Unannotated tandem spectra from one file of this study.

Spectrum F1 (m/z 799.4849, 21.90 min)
161.014 (1), 475.381 (2), 637.430 (4), 638.431 (2), 639.438 (1), 773.437 (2), 774.437 (1), 799.486 (100)
